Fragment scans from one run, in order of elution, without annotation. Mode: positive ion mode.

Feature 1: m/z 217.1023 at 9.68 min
217.1049 999
200.1189 30
200.0976 27
199.0955 43
177.1145 26
177.0956 32
176.0847 33
175.1001 27
171.0154 25
161.0879 35
160.1189 26
160.0989 33
150.9368 32
150.0737 38
135.0935 29
134.0714 55
90.9743 25
82.9431 25
80.9482 253

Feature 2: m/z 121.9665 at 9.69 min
121.9647 999
94.9224 59
93.0698 39
83.0517 30

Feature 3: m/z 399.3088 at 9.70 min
399.3072 999
397.2949 83
397.1938 53
396.9789 18
382.9722 16
360.1868 18
356.1999 21
355.1764 18
337.1196 43
337.0789 25
335.2195 16
311.3075 49
283.2486 23
273.1252 16
267.1166 18
264.0513 30
263.9181 18
262.9319 22
238.1438 22
234.0049 25
233.2316 20
231.0592 22
212.0452 23
211.0849 30
197.0822 21
196.0754 41
195.9697 23
185.9562 23
184.0072 17
162.9915 31
158.9651 25
119.0827 20
100.1141 26
90.9743 22

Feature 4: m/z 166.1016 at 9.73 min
148.0845 77
127.0915 28
126.0900 21
125.0876 58
125.0737 48
124.0861 999
124.0594 52
107.0633 72

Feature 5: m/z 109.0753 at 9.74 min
109.0754 999
108.0793 133

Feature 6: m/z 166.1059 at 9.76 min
149.0805 21
148.0807 30
127.1206 24
126.0925 28
125.0849 89
124.1157 32
124.0866 999
109.0805 21
107.0599 82
84.0446 48
81.0424 22

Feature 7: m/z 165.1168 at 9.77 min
149.0727 34
148.0819 128
147.0757 47
137.9844 47
126.0782 28
125.0870 86
125.0706 122
124.0871 999
123.0917 89
122.0850 55
121.0756 36
107.0582 122
84.0398 110

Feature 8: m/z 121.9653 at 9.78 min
121.9662 999
107.0596 44
81.0452 62

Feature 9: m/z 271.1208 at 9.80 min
256.1966 88
255.1268 55
254.1304 117
253.1253 78
231.1281 246
230.1384 999
230.0764 71
228.1186 97
211.1153 68
191.1511 78
169.0739 75
167.0733 75
148.0849 162
135.0036 84
134.9833 143
125.0125 68
123.0634 88
85.1035 75

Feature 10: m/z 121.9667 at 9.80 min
121.9675 999
107.0651 45
83.0610 24

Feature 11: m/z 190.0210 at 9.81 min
173.1027 139
173.0796 120
172.0859 152
171.0928 190
165.9854 107
151.0826 202
150.1036 297
149.0835 284
133.1013 107
118.9561 126
112.0756 133
107.0573 171
105.0066 379
104.0093 999
87.9763 272

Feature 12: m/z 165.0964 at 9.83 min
150.0559 33
148.0860 150
145.1005 43
126.0972 52
126.0750 28
125.0729 54
125.0509 42
124.1137 30
124.0864 999
123.0913 61
108.1385 51
107.0585 99
84.0633 30
83.0626 103

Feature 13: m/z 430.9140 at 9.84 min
429.3106 314
429.2804 209
428.3800 62
428.2979 115
422.6967 37
396.1364 34
387.1516 47
382.9816 74
366.0750 47
365.1310 78
365.0633 39
359.9182 56
305.0910 34
295.8942 61
294.9449 51
293.1680 42
261.0666 40
231.0572 44
226.9503 999
221.1339 39
210.0907 49
201.1237 42
198.0815 39
195.9666 51
190.0242 47
183.1413 57
182.1243 49
176.9748 42
170.0387 39
158.9661 260
155.1326 54
143.0316 62
125.0963 42
90.9770 145
87.9768 39
85.8985 40

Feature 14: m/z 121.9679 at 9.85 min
121.9654 999
107.0490 45
103.9532 55
94.0643 65

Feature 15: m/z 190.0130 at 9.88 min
165.9809 124
163.0862 99
150.0563 167
150.0129 155
149.0824 292
148.0825 186
148.0092 180
143.1279 99
133.0732 143
132.0784 205
125.0711 298
124.0952 155
124.0685 112
122.0124 99
105.0017 583
104.0070 869
87.9789 999

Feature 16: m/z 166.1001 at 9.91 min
166.0970 999
151.0101 21
150.0659 27
149.0896 19
148.0891 93
148.0530 21
125.0788 47
124.0869 663
109.0755 14
107.0618 29

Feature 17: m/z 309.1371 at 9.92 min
307.2253 472
307.1804 291
307.1529 999
293.1454 309
268.1350 472
268.0770 618
253.1439 509
253.1033 491
253.0223 291
249.1893 527
249.1066 309
241.0386 781
240.1191 454
237.1334 327
237.1048 363
235.1145 309
231.1028 327
227.1266 563
195.9723 363
189.1070 436
186.0981 472
174.9354 545
164.0050 454
158.9592 381
128.1091 418
121.0646 436
121.0150 454
107.9653 345
90.9819 836

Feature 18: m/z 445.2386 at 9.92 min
445.2339 999
443.3359 381
443.2184 118
417.1707 47
407.4089 32
406.8814 29
404.9695 44
400.1567 36
400.0128 29
399.2365 94
396.8676 26
378.9993 24
377.2261 22
377.1052 28
375.1634 29
371.1685 39
333.2093 28
333.1108 47
331.9468 73
316.9248 28
308.9457 22
265.1407 32
263.9563 29
255.1105 23
241.0187 23
226.9471 71
213.9766 30
195.9509 22
191.0114 35
184.9875 46
184.8870 27
177.8558 27
175.9521 26
147.0114 32
107.9730 84
90.9780 24

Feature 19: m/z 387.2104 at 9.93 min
385.2955 999
385.2592 693
385.1834 264
385.1253 118
341.1946 217
339.3557 212
327.2050 112
322.0131 135
317.0841 118
303.1309 182
295.2000 118
271.1389 129
271.0925 282
254.0523 106
251.0165 147
247.0518 112
245.0563 135
234.9818 118
218.9211 141
216.9226 129
197.0820 182
184.8887 153
184.8607 165
184.0100 135
183.0622 123
179.1013 147
173.9853 259
172.9907 176
169.0277 170
169.0025 182
168.0355 176
151.0082 135
137.0603 229
123.0405 135
109.0004 123
107.0830 141

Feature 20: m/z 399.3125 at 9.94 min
399.3075 999
397.3227 20
397.2995 20
397.1576 21
392.2001 35
379.3258 27
372.1723 24
371.1658 20
365.1818 18
354.2408 25
353.2358 73
335.1789 19
331.9426 17
330.1668 18
324.2998 19
295.8952 17
295.1877 31
283.2417 27
271.1172 25
269.2204 20
269.1321 21
267.1152 30
233.0284 56
226.9593 33
223.1383 29
223.0876 21
222.0083 22
198.9540 23
195.9674 33
191.0113 19
185.8820 18
173.0510 28
158.9630 24
123.0412 33
97.0784 32
85.0286 21

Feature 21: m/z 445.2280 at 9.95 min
443.3250 999
443.2302 319
399.9467 80
399.2383 125
398.2516 90
390.1599 94
389.1711 160
346.2004 104
341.1789 125
333.1121 80
331.9439 101
315.0924 187
309.1714 111
309.1348 132
298.0009 80
287.1015 139
264.9621 101
263.9517 187
259.0358 191
254.0573 97
239.9841 94
234.1161 97
226.9478 153
195.9717 232
194.1190 104
183.0552 111
179.1816 76
179.0668 128
178.1905 111
178.0876 76
175.0185 104
170.0225 73
162.0552 94
141.0874 118
124.0867 87
123.0421 156

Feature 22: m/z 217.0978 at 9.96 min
191.0837 134
189.1089 204
176.1167 181
173.0550 157
169.0469 244
151.9423 212
148.9339 149
109.0742 173
104.0061 126
90.9764 999
82.9443 842
80.9481 833

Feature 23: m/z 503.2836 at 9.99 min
503.2831 999
501.3359 94
501.2604 37
501.2211 43
499.9863 52
459.3386 37
457.2809 113
450.3283 34
431.4183 35
419.3590 37
378.9624 68
373.2215 35
369.1912 46
367.1424 45
365.1364 120
352.1753 55
337.1058 43
337.0797 54
333.1705 48
323.9042 46
312.9435 37
311.1386 52
306.2592 46
301.1363 34
300.9911 39
296.1149 32
255.1185 32
253.9310 48
235.0652 32
233.0232 123
213.0721 49
185.0739 52
184.8842 74
162.9936 62
123.0794 34
100.1096 37

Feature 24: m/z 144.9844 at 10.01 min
144.9808 255
131.9617 125
123.9643 48
122.9693 24
121.9659 999
103.9553 23

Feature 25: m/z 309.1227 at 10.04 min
307.1734 351
307.1125 518
307.0977 351
291.1276 444
289.1463 370
267.1332 463
253.1010 518
253.0659 296
249.1074 333
241.9772 648
237.1152 500
235.1320 407
229.1964 444
195.9477 463
193.0864 333
181.1577 555
175.1100 463
175.0928 536
175.0325 684
165.1668 536
163.0738 999
159.0943 296
106.9429 296
90.9775 944
87.9780 481

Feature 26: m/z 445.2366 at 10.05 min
445.2379 999
443.3366 515
443.2715 55
443.2206 104
425.2852 43
407.4523 38
400.0552 40
399.2372 181
389.1676 154
376.9778 35
337.0925 46
329.9632 35
315.0894 40
311.1126 35
303.9597 38
278.1356 35
263.9592 58
259.0907 34
259.0321 35
253.3182 46
233.0147 51
226.9392 34
213.9835 32
213.0259 43
195.9717 38
195.0935 34
191.0192 35
186.1241 35
184.8842 32
179.0690 63
175.0292 46
165.0104 38
162.9958 32
153.0458 38
123.0437 46
90.9758 91

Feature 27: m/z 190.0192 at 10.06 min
175.0833 63
173.1088 60
161.1236 68
149.0700 52
147.0900 79
147.0121 90
143.9751 52
134.1004 77
134.0694 49
133.0726 60
125.0691 68
122.0174 55
118.0538 60
105.0278 60
104.9945 68
104.0068 438
87.9774 999
86.0897 49
80.9480 63

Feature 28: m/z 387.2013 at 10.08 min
387.1993 999
385.2512 230
385.1836 28
370.2366 24
341.1864 130
329.9104 32
317.1987 34
305.1446 29
295.1903 28
276.2684 54
265.2595 38
255.2318 29
255.1230 35
254.0443 54
243.0870 44
241.1259 38
211.0797 55
195.9726 28
191.0152 104
190.0189 32
184.8894 29
181.0809 31
169.0361 47
168.0699 70
166.0542 32
154.0597 28
152.0055 78
148.0107 66
109.0382 47
95.0445 46
90.9752 47

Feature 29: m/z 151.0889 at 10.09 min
151.0900 999
135.0914 215
135.0710 152
124.0834 122
111.0900 166
110.0592 118
109.0749 333
101.1070 166
94.0657 98
91.0558 132
91.0321 191
83.0831 122

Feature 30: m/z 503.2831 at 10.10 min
503.2821 999
501.3232 132
501.2662 98
469.2815 31
467.0114 31
457.2607 107
418.9902 39
411.2615 33
383.2116 34
375.8118 36
366.1320 33
365.1301 61
352.8734 33
350.9279 31
337.1056 72
329.0886 48
314.9724 34
287.2088 45
254.2706 45
252.8727 33
236.1398 31
233.0277 96
230.9858 37
226.9557 93
216.9254 45
195.9685 31
184.9845 30
183.0605 36
163.0334 30
163.0014 33
162.0496 45
158.9637 36
147.0114 30
135.0027 33
132.9875 73
90.9744 50

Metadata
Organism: Homo sapiens
MS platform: impact
Preparation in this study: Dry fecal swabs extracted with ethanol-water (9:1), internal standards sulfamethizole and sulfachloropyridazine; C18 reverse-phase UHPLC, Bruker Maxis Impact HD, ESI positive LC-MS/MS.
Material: feces
Clinical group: healthy
Extract: ethanol-water (9:1)
Time: day 6
Method: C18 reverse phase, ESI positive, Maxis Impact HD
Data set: Malawi Legume Study
Keywords: Stool, metabolomics
Repository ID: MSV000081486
